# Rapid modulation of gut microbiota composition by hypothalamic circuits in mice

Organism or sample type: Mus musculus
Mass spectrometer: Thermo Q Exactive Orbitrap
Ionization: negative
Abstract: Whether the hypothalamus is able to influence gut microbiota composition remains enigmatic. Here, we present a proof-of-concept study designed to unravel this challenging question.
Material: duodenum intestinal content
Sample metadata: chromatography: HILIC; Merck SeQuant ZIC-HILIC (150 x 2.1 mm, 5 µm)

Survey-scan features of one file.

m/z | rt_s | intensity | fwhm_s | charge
114.0208 | 894 | 4.0e4 | 22 | -
167.0471 | 894 | 2.7e4 | 48 | -
68.9959 | 898 | 3.2e5 | 13 | -
372.2252 | 898 | 2.2e5 | 13 | -
363.2038 | 898 | 1.3e5 | 10 | -
455.2259 | 898 | 7.1e4 | 16 | -
271.2273 | 898 | 3.4e4 | 45 | -
281.2484 | 898 | 3.2e4 | 26 | -
183.0556 | 898 | 3.1e4 | 64 | -
165.0315 | 898 | 2.7e4 | 19 | -
280.0260 | 901 | 2.9e5 | 19 | -
91.0263 | 901 | 2.1e5 | 19 | -
229.9375 | 901 | 9.0e4 | 64 | -
248.0779 | 901 | 3.9e4 | 100 | -
159.0312 | 901 | 2.3e4 | 19 | -
216.9099 | 904 | 8.0e5 | 16 | -
174.9383 | 904 | 5.4e5 | 10 | -
98.9569 | 904 | 5.3e5 | 16 | -
119.0362 | 904 | 4.1e5 | 22 | -
132.8691 | 904 | 3.8e5 | 48 | -
90.9803 | 904 | 2.9e5 | 26 | -
314.8769 | 904 | 2.5e5 | 10 | -
112.9386 | 904 | 2.4e5 | 16 | -
134.8663 | 904 | 2.0e5 | 45 | -
377.9937 | 904 | 2.0e5 | 16 | -
144.0314 | 904 | 9.9e4 | 22 | -
399.9758 | 904 | 5.6e4 | 13 | -
124.9852 | 904 | 5.4e4 | 32 | -
132.0679 | 904 | 4.3e4 | 67 | -
355.2350 | 904 | 3.7e4 | 29 | -
205.0359 | 904 | 3.4e4 | 45 | -
134.0507 | 904 | 3.4e4 | 35 | -
178.0521 | 904 | 2.9e4 | 52 | -
450.2860 | 904 | 2.8e4 | 22 | -
138.0321 | 904 | 2.8e4 | 22 | -
164.9485 | 907 | 4.0e5 | 26 | -
237.8884 | 907 | 2.6e5 | 13 | -
232.9318 | 907 | 1.4e5 | 48 | 1
187.9426 | 907 | 1.4e5 | 68 | -
92.0107 | 907 | 1.0e5 | 321 | -
88.9886 | 907 | 6.5e4 | 45 | -
92.0351 | 907 | 6.3e4 | 248 | -
310.9318 | 907 | 5.5e4 | 61 | -
180.9224 | 907 | 5.4e4 | 22 | -
174.0418 | 907 | 3.4e4 | 84 | -
188.9825 | 907 | 3.1e4 | 45 | -
160.0413 | 907 | 2.6e4 | 16 | -
362.8756 | 907 | 2.5e4 | 38 | -
292.1666 | 910 | 2.2e5 | 13 | -
315.2039 | 910 | 1.7e5 | 10 | -
136.8642 | 910 | 1.2e5 | 71 | -
66.0097 | 910 | 1.0e5 | 74 | -
186.9302 | 910 | 6.9e4 | 58 | -
191.0205 | 910 | 4.8e4 | 29 | -
114.0574 | 910 | 3.8e4 | 58 | -
186.9344 | 910 | 2.4e4 | 16 | -
181.9386 | 914 | 2.0e5 | 29 | -
598.3566 | 914 | 9.1e4 | 13 | -
387.2249 | 914 | 6.4e4 | 19 | -
249.9424 | 914 | 5.2e4 | 32 | -
343.2353 | 914 | 4.7e4 | 22 | -
248.9219 | 917 | 2.2e5 | 23 | -
182.9816 | 917 | 1.3e5 | 96 | -
175.0258 | 917 | 1.1e5 | 52 | -
112.0417 | 917 | 4.4e4 | 39 | -
236.0052 | 917 | 3.8e4 | 68 | -
118.0062 | 917 | 3.8e4 | 39 | -
156.9167 | 917 | 3.2e4 | 19 | -
324.1680 | 920 | 2.7e5 | 13 | -
164.8372 | 920 | 1.2e5 | 19 | -
130.9586 | 920 | 8.1e4 | 55 | -
242.0523 | 920 | 5.5e4 | 48 | -
154.9200 | 920 | 5.1e4 | 48 | -
191.8561 | 920 | 4.4e4 | 16 | -
267.9526 | 920 | 4.4e4 | 35 | -
357.2263 | 920 | 4.0e4 | 13 | -
255.0295 | 920 | 3.6e4 | 13 | -
666.1636 | 920 | 3.2e4 | 38 | -
254.9169 | 920 | 2.8e4 | 23 | -
380.1213 | 923 | 1.5e5 | 13 | -
317.1256 | 923 | 1.5e5 | 13 | -
90.9810 | 926 | 3.9e5 | 55 | -
329.2196 | 926 | 1.8e5 | 45 | -
484.1979 | 926 | 1.3e5 | 13 | -
91.0222 | 926 | 6.5e4 | 26 | -
395.2057 | 926 | 4.0e4 | 19 | -
392.2151 | 926 | 3.9e4 | 39 | -
325.2386 | 926 | 3.6e4 | 109 | -
121.0056 | 926 | 3.3e4 | 61 | -
130.0885 | 930 | 3.3e5 | 39 | -
148.0450 | 930 | 2.0e5 | 138 | -
503.2650 | 930 | 1.9e5 | 13 | -
345.2149 | 930 | 1.3e5 | 13 | -
297.2435 | 930 | 3.2e4 | 36 | -
185.0576 | 930 | 2.9e4 | 32 | -
258.1821 | 933 | 7.5e5 | 19 | 1
315.2040 | 933 | 3.3e5 | 13 | -
359.2302 | 933 | 1.6e5 | 16 | -
354.1782 | 933 | 1.5e5 | 16 | -
399.1461 | 933 | 1.4e5 | 10 | -
182.9977 | 933 | 1.2e5 | 125 | -
321.1778 | 933 | 9.1e4 | 13 | -
326.1700 | 933 | 5.6e4 | 13 | -
69.0094 | 933 | 4.4e4 | 61 | -
240.9112 | 933 | 3.2e4 | 36 | -
286.1883 | 936 | 2.9e5 | 39 | 1
91.0315 | 936 | 5.3e4 | 16 | -
146.9245 | 936 | 3.0e4 | 42 | -
91.0134 | 939 | 1.3e5 | 29 | -
90.9949 | 939 | 1.1e5 | 61 | -
82.9466 | 939 | 4.9e4 | 96 | -
144.9930 | 939 | 4.7e4 | 87 | -
164.9581 | 939 | 4.2e4 | 26 | -
159.8798 | 939 | 3.3e4 | 42 | -
91.0276 | 943 | 3.7e5 | 52 | -
68.9958 | 943 | 3.5e5 | 29 | -
187.8618 | 943 | 3.5e5 | 29 | -
164.8371 | 943 | 1.1e5 | 23 | -
226.9665 | 943 | 9.1e4 | 36 | -
224.0416 | 943 | 8.8e4 | 39 | -
130.9849 | 943 | 7.6e4 | 52 | -
444.1851 | 943 | 7.0e4 | 19 | -
63.9926 | 943 | 5.5e4 | 80 | -
216.8775 | 943 | 3.7e4 | 45 | -
129.0320 | 943 | 3.7e4 | 71 | -
118.0240 | 943 | 3.0e4 | 29 | -
271.2276 | 943 | 2.9e4 | 23 | -
243.9565 | 943 | 2.6e4 | 23 | -
197.8907 | 943 | 2.4e4 | 26 | -
158.9797 | 946 | 8.2e5 | 42 | 1
381.1895 | 946 | 2.4e5 | 32 | -
235.9539 | 946 | 2.1e5 | 45 | -
372.2253 | 946 | 1.2e5 | 16 | -
157.0129 | 946 | 9.2e4 | 58 | -
175.9697 | 946 | 7.5e4 | 32 | -
116.9299 | 946 | 6.3e4 | 77 | -
139.0049 | 946 | 4.6e4 | 45 | -
148.9712 | 946 | 4.1e4 | 36 | -
146.9641 | 946 | 4.0e4 | 16 | -
82.9547 | 946 | 3.3e4 | 32 | -
253.1306 | 949 | 9.0e5 | 13 | 1
316.1263 | 949 | 2.9e5 | 13 | -
214.8805 | 949 | 1.3e5 | 29 | -
462.2392 | 949 | 1.2e5 | 13 | -
180.9741 | 949 | 1.1e5 | 52 | -
91.0143 | 949 | 1.1e5 | 87 | -
340.1630 | 949 | 1.0e5 | 13 | -
258.9157 | 949 | 6.3e4 | 42 | -
180.9006 | 949 | 6.0e4 | 26 | -
88.0045 | 949 | 5.5e4 | 100 | -
197.0231 | 949 | 5.4e4 | 68 | -
191.8561 | 949 | 4.5e4 | 16 | -
144.9245 | 949 | 3.8e4 | 61 | -
248.9604 | 949 | 3.7e4 | 45 | -
84.9912 | 949 | 3.6e4 | 61 | -
170.8719 | 949 | 3.5e4 | 36 | -
158.8477 | 949 | 3.3e4 | 19 | -
162.8402 | 952 | 3.9e5 | 29 | -
160.8431 | 952 | 3.4e5 | 29 | -
129.9770 | 952 | 2.9e5 | 52 | -
91.0286 | 952 | 2.6e5 | 32 | -
189.8589 | 952 | 2.2e5 | 29 | -
345.2147 | 952 | 2.2e5 | 16 | -
386.2412 | 952 | 1.7e5 | 13 | -
359.2303 | 952 | 1.1e5 | 26 | -
126.0210 | 952 | 5.3e4 | 360 | -
254.0154 | 952 | 5.1e4 | 52 | -
121.9453 | 952 | 4.5e4 | 42 | -
159.9731 | 952 | 4.4e4 | 48 | -
160.0415 | 952 | 2.8e4 | 23 | -
119.9482 | 956 | 1.4e5 | 48 | -
102.9578 | 956 | 8.8e4 | 55 | -
207.9192 | 956 | 5.2e4 | 45 | -
84.9437 | 956 | 3.1e4 | 35 | -
258.1820 | 959 | 9.0e5 | 13 | -
182.9827 | 959 | 1.3e5 | 45 | -
416.2518 | 959 | 8.4e4 | 23 | -
208.9353 | 959 | 7.3e4 | 45 | -
185.0132 | 959 | 4.5e4 | 39 | -
134.0009 | 959 | 3.9e4 | 35 | -
194.9247 | 959 | 3.8e4 | 55 | -
148.9508 | 959 | 3.6e4 | 32 | -
135.0520 | 959 | 2.9e4 | 39 | -
173.0577 | 959 | 2.9e4 | 64 | -
203.0057 | 959 | 2.8e4 | 29 | -
257.0714 | 962 | 4.1e5 | 16 | -
94.0121 | 962 | 6.7e4 | 350 | -
116.9085 | 962 | 3.5e4 | 26 | -
114.0207 | 962 | 3.2e4 | 29 | -
322.1522 | 965 | 1.1e5 | 16 | -
255.0096 | 965 | 6.0e4 | 19 | -
312.9293 | 965 | 2.4e4 | 19 | -
226.0697 | 968 | 5.4e5 | 16 | -
318.1429 | 968 | 4.9e5 | 10 | -
222.0500 | 968 | 4.2e5 | 16 | 1
331.1138 | 968 | 3.4e5 | 13 | -
155.0604 | 968 | 2.1e5 | 13 | -
190.0396 | 968 | 1.7e5 | 16 | -
90.9938 | 968 | 1.6e5 | 58 | -
137.0368 | 968 | 1.3e5 | 16 | -
